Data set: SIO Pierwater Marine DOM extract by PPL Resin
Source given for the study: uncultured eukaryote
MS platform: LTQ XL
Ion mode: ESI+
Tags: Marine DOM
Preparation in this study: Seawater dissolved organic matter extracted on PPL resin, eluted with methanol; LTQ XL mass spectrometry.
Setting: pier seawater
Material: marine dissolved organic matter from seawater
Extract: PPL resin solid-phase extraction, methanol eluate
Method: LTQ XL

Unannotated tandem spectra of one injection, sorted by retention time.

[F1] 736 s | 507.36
mass/charge | I
379.3332 | 6
389.1546 | 4
391.1927 | 4
403.2710 | 6
405.3533 | 8
417.4090 | 4
419.4231 | 9
431.2947 | 9
433.2923 | 17
445.3419 | 16
447.3393 | 37
457.3091 | 4
461.3137 | 6
463.3529 | 39
471.3286 | 9
474.6620 | 10
475.2839 | 100
476.3830 | 6
477.4059 | 8
479.3529 | 8
489.2226 | 67
490.3350 | 7

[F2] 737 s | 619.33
mass/charge | I
487.4604 | 5
491.4128 | 9
503.3325 | 4
513.4189 | 5
515.3277 | 6
517.5131 | 5
531.3997 | 9
533.4532 | 4
543.3466 | 9
545.2151 | 21
555.3387 | 5
557.4381 | 15
558.6722 | 6
559.3629 | 27
575.2892 | 33
583.3655 | 11
586.3721 | 8
587.3554 | 100
588.4147 | 10
589.4337 | 6
591.3718 | 9
601.2817 | 69

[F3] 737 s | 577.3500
mass/charge | I
417.3220 | 4
431.3151 | 4
445.2980 | 5
449.2920 | 7
459.4724 | 5
489.4138 | 11
501.3906 | 8
503.3462 | 21
513.3734 | 5
515.3694 | 16
517.3172 | 33
519.3445 | 5
527.4515 | 7
531.3867 | 7
533.5201 | 28
541.4078 | 6
545.3344 | 100
546.3336 | 7
547.3832 | 5
549.3391 | 4
559.3475 | 60
560.3901 | 10

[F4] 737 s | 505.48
mass/charge | I
331.2607 | 5
377.3654 | 5
401.1461 | 6
403.3669 | 7
417.3959 | 12
429.3425 | 9
431.3420 | 14
441.2887 | 5
443.2543 | 17
445.2878 | 21
446.3005 | 6
447.4525 | 6
455.2334 | 5
459.3335 | 5
461.2824 | 46
469.2614 | 10
473.2766 | 100
474.2619 | 10
475.3516 | 7
477.3246 | 9
487.2533 | 63
488.3403 | 8

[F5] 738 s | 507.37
mass/charge | I
333.2490 | 4
361.2132 | 4
375.2648 | 3
377.3561 | 3
379.2451 | 6
393.2914 | 4
403.3676 | 5
405.3510 | 4
415.3141 | 4
419.3670 | 10
431.2766 | 10
433.3097 | 10
445.3840 | 17
447.2545 | 23
457.3915 | 5
463.3582 | 30
471.2934 | 5
475.2844 | 100
476.3098 | 7
477.3455 | 5
489.3004 | 56
490.3345 | 5

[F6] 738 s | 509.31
mass/charge | I
363.3704 | 5
377.3716 | 5
379.2656 | 4
381.3008 | 7
391.3734 | 4
405.3313 | 7
407.3567 | 5
421.2784 | 11
433.3907 | 9
435.3486 | 24
447.2719 | 16
449.2729 | 34
451.3395 | 4
459.2642 | 5
463.3806 | 5
465.2985 | 26
473.3773 | 7
477.2668 | 100
478.3591 | 5
479.4422 | 5
481.3470 | 5
491.2294 | 62

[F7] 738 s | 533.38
mass/charge | I
405.1605 | 9
429.3965 | 6
431.3777 | 5
445.3364 | 10
457.3120 | 10
459.2720 | 19
469.2605 | 5
471.3714 | 15
472.2065 | 4
473.3171 | 20
474.2754 | 5
483.3085 | 6
487.2092 | 6
488.6634 | 4
489.4249 | 31
497.5258 | 6
501.2831 | 100
502.3607 | 11
503.4485 | 5
505.3111 | 6
515.2968 | 74
516.4359 | 11

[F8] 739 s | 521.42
mass/charge | I
361.2665 | 5
375.2490 | 6
391.2984 | 4
393.3123 | 6
403.2751 | 5
417.2625 | 8
433.3549 | 11
445.3740 | 9
447.2762 | 19
457.2226 | 5
459.4016 | 14
461.3595 | 26
463.3612 | 5
475.3386 | 8
477.3326 | 37
485.4040 | 7
489.2626 | 100
490.2812 | 6
491.3310 | 7
493.1926 | 7
503.2911 | 66
504.3867 | 6

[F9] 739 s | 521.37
mass/charge | I
391.4114 | 4
393.3777 | 8
417.2787 | 6
419.2867 | 5
433.3321 | 7
445.2743 | 8
447.3497 | 13
459.3336 | 15
461.2585 | 28
462.2787 | 5
463.2355 | 4
471.2526 | 8
475.3268 | 6
477.3525 | 37
485.3179 | 7
488.6679 | 10
489.3523 | 100
490.2507 | 11
491.3060 | 4
493.3713 | 5
503.2768 | 80
504.3427 | 10

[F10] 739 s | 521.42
mass/charge | I
389.2509 | 4
391.2213 | 6
393.3593 | 5
417.3195 | 5
419.4417 | 5
433.3315 | 9
445.2167 | 11
447.2940 | 17
457.3321 | 5
459.3090 | 15
461.3074 | 29
463.3906 | 4
471.2317 | 5
475.0884 | 6
477.3859 | 36
485.2771 | 8
489.2558 | 100
490.2738 | 6
493.3503 | 6
502.6909 | 9
503.3356 | 48
504.3245 | 5

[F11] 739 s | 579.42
mass/charge | I
447.3250 | 6
451.4200 | 6
461.4261 | 5
475.3288 | 8
477.3006 | 7
489.3560 | 5
491.4454 | 10
503.3311 | 13
505.3671 | 19
515.3441 | 7
517.3916 | 12
519.2883 | 38
529.3604 | 7
535.3384 | 27
543.3606 | 7
546.5707 | 9
547.3908 | 100
548.3972 | 12
549.5190 | 7
551.3898 | 6
561.3746 | 59
562.4440 | 10

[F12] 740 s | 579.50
mass/charge | I
433.3625 | 4
451.3873 | 4
477.2958 | 4
489.3203 | 4
491.4109 | 9
503.3093 | 8
505.3248 | 17
517.3353 | 14
519.2208 | 28
520.3021 | 6
521.2841 | 4
529.3192 | 6
533.3743 | 6
534.5616 | 4
535.4368 | 30
543.3474 | 7
547.3104 | 100
548.3542 | 10
549.4785 | 4
551.3442 | 4
561.3336 | 62
562.4382 | 7

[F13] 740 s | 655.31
mass/charge | I
465.3331 | 5
509.3828 | 5
523.1667 | 5
527.3936 | 8
551.4477 | 5
567.4041 | 5
579.3814 | 7
581.3472 | 9
592.6931 | 6
593.4976 | 8
594.5731 | 6
595.3984 | 14
605.4686 | 7
610.6104 | 9
611.4371 | 24
619.4077 | 14
622.4257 | 19
623.3779 | 100
624.2339 | 5
636.5697 | 18
637.4020 | 62
638.4420 | 8

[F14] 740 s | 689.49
mass/charge | I
543.0845 | 6
557.3339 | 5
561.3753 | 13
601.4515 | 31
603.4578 | 5
613.4545 | 8
615.4119 | 16
625.1847 | 7
627.5007 | 15
628.5381 | 5
629.4302 | 19
630.3644 | 9
639.5371 | 9
644.7651 | 6
645.4299 | 28
646.5261 | 7
653.4653 | 16
656.6472 | 17
657.3801 | 100
658.4221 | 14
671.3188 | 87
672.4558 | 16

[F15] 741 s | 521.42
mass/charge | I
363.2382 | 5
393.2889 | 10
417.2219 | 6
419.3027 | 5
433.3436 | 12
445.4195 | 6
447.3594 | 14
457.2829 | 6
459.2896 | 18
461.2266 | 27
471.3124 | 5
475.2689 | 5
477.3227 | 36
485.3135 | 6
489.2740 | 100
490.3940 | 7
491.3941 | 5
493.4020 | 7
502.7449 | 6
503.3589 | 71
504.4771 | 7
521.4150 | 5

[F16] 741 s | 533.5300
mass/charge | I
387.3400 | 5
401.4105 | 5
405.1680 | 5
429.3524 | 8
431.2740 | 6
445.3452 | 10
457.4039 | 13
459.4348 | 18
471.3605 | 12
473.2581 | 40
475.3478 | 5
483.3480 | 8
487.2981 | 7
489.4006 | 44
490.2650 | 5
497.3975 | 13
501.2651 | 100
502.4227 | 10
503.4299 | 8
505.2997 | 10
515.3327 | 63
516.2935 | 9

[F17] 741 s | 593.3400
mass/charge | I
447.3483 | 5
465.3181 | 10
489.2822 | 6
491.3325 | 5
505.4559 | 9
517.4478 | 8
519.3587 | 13
529.4342 | 5
531.3489 | 13
533.3670 | 22
534.3113 | 6
543.3192 | 7
549.4005 | 37
550.4110 | 5
557.3170 | 11
560.5566 | 15
561.3815 | 100
562.3198 | 14
563.4094 | 6
574.6547 | 13
575.3882 | 63
576.4019 | 7

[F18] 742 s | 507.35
mass/charge | I
377.2003 | 3
379.3405 | 8
389.3234 | 4
393.3736 | 4
403.3636 | 8
405.2652 | 4
417.2511 | 4
419.2512 | 8
421.3496 | 4
431.3018 | 9
433.2724 | 17
443.3019 | 6
445.2624 | 15
447.2879 | 29
457.3985 | 5
461.2773 | 7
463.2612 | 36
471.4040 | 6
475.2002 | 100
479.2580 | 7
489.2783 | 56
490.4752 | 3

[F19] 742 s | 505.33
mass/charge | I
373.2683 | 4
377.3585 | 8
387.2985 | 5
401.3683 | 5
403.4258 | 6
417.3782 | 11
429.2629 | 9
431.3531 | 14
441.3996 | 4
443.3613 | 15
445.2081 | 25
447.3659 | 6
455.2943 | 4
459.1758 | 7
461.2784 | 39
469.4292 | 8
473.2639 | 100
474.3304 | 5
475.4209 | 6
477.3520 | 4
487.2353 | 60
488.3734 | 4

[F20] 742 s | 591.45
mass/charge | I
459.3740 | 4
463.4180 | 9
487.3179 | 7
489.3283 | 7
503.3729 | 6
515.3710 | 7
517.3730 | 16
518.6783 | 4
529.4584 | 17
531.4484 | 22
532.3292 | 6
541.3256 | 5
545.3939 | 5
547.3267 | 40
548.4589 | 5
555.3398 | 7
559.3056 | 100
560.3332 | 15
561.4634 | 7
563.5392 | 5
573.3696 | 67
574.3836 | 11

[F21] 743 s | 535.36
mass/charge | I
391.0808 | 4
407.3125 | 7
431.3408 | 11
433.4440 | 7
447.3869 | 7
459.2889 | 12
461.3836 | 18
471.3587 | 5
473.2507 | 14
475.2336 | 27
477.3582 | 7
485.3712 | 5
489.3307 | 8
491.3354 | 37
499.2429 | 7
502.6714 | 11
503.3624 | 100
505.3995 | 6
507.3137 | 7
516.5712 | 13
517.3598 | 58
518.3412 | 6

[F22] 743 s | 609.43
mass/charge | I
463.4146 | 8
477.2933 | 6
479.3243 | 5
481.3864 | 6
491.3441 | 7
505.4214 | 8
507.1993 | 8
519.3196 | 5
521.4669 | 11
533.2885 | 8
535.3261 | 19
547.3800 | 14
549.3134 | 38
559.4167 | 7
563.3641 | 8
565.4295 | 32
573.2578 | 9
577.3979 | 100
578.3870 | 6
579.4404 | 9
591.3176 | 70
592.3892 | 7

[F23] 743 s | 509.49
mass/charge | I
381.2996 | 7
391.1742 | 4
393.3563 | 4
405.3402 | 6
407.3774 | 6
419.1526 | 4
421.3375 | 10
433.3358 | 9
435.2634 | 17
445.2057 | 4
447.3878 | 10
449.3607 | 25
459.3134 | 6
465.2788 | 30
466.3657 | 5
473.2620 | 8
477.2967 | 100
478.2704 | 11
479.3508 | 6
481.3613 | 4
491.3024 | 55
492.2383 | 7

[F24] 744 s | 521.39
mass/charge | I
389.3201 | 5
391.3181 | 5
393.2866 | 5
403.3397 | 5
417.3376 | 6
419.1942 | 5
421.2994 | 4
433.2650 | 11
445.3295 | 9
447.3824 | 19
459.3243 | 15
461.3204 | 28
471.3094 | 4
475.2911 | 5
477.2734 | 32
485.3471 | 8
489.2448 | 100
490.3354 | 4
491.3765 | 5
493.3029 | 5
503.2704 | 59
504.4085 | 5

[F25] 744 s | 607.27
mass/charge | I
449.3958 | 8
461.4816 | 7
479.3575 | 8
503.2202 | 9
505.3076 | 7
519.4178 | 10
531.3072 | 15
533.4600 | 26
543.3666 | 6
545.2993 | 15
547.3195 | 28
548.4629 | 6
557.2795 | 7
562.5070 | 7
563.3624 | 31
571.3831 | 7
574.4913 | 29
575.3853 | 100
577.4843 | 7
579.4218 | 6
588.6703 | 29
589.4203 | 68

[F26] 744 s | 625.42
mass/charge | I
465.3145 | 5
479.5306 | 5
481.3937 | 5
491.4098 | 6
497.4370 | 8
507.3488 | 5
521.3593 | 4
525.4577 | 5
537.4236 | 10
549.4549 | 5
551.4757 | 18
563.4348 | 11
565.4078 | 34
581.4128 | 28
589.2851 | 13
593.3201 | 100
594.3651 | 9
595.3353 | 5
597.4120 | 5
606.8377 | 5
607.4507 | 41
608.3889 | 7

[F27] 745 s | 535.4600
mass/charge | I
407.3915 | 6
419.2768 | 4
431.2572 | 8
433.4012 | 6
445.3828 | 5
447.3547 | 8
459.2551 | 11
461.3446 | 18
473.2810 | 18
475.3057 | 28
477.4294 | 5
485.3176 | 6
489.3554 | 5
491.3644 | 33
492.4293 | 5
499.2324 | 8
503.2980 | 100
504.3913 | 11
505.3998 | 7
507.1954 | 6
517.3250 | 64
518.4246 | 7

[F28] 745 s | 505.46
mass/charge | I
359.2729 | 4
377.2853 | 11
401.3305 | 4
403.3389 | 5
415.2409 | 4
417.4151 | 9
429.1718 | 12
431.3521 | 16
443.4120 | 15
445.2573 | 27
446.2312 | 8
447.3641 | 5
455.2397 | 5
459.3416 | 5
461.3666 | 35
469.4329 | 8
473.2823 | 100
474.3792 | 16
475.3448 | 6
477.1912 | 7
487.3196 | 69
488.4032 | 11

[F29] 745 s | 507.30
mass/charge | I
379.3547 | 9
389.2977 | 6
403.3061 | 6
405.2446 | 6
417.4194 | 5
419.2834 | 10
421.3019 | 4
431.3061 | 8
433.3130 | 17
445.3637 | 16
447.1712 | 45
449.2237 | 7
457.2898 | 6
460.7708 | 5
463.2211 | 40
471.3504 | 6
475.3113 | 100
477.3407 | 4
479.2014 | 9
488.5710 | 13
489.3527 | 59
490.3982 | 6

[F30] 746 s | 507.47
mass/charge | I
347.3087 | 5
379.3756 | 7
389.3979 | 4
403.3299 | 6
419.3446 | 8
431.2834 | 8
433.3080 | 18
445.3261 | 13
446.3093 | 4
447.3229 | 28
448.2990 | 7
449.2552 | 4
457.2430 | 8
461.2913 | 5
463.2923 | 28
471.3907 | 8
475.2129 | 100
476.3450 | 11
477.4311 | 5
479.3296 | 6
489.2735 | 68
490.4446 | 12
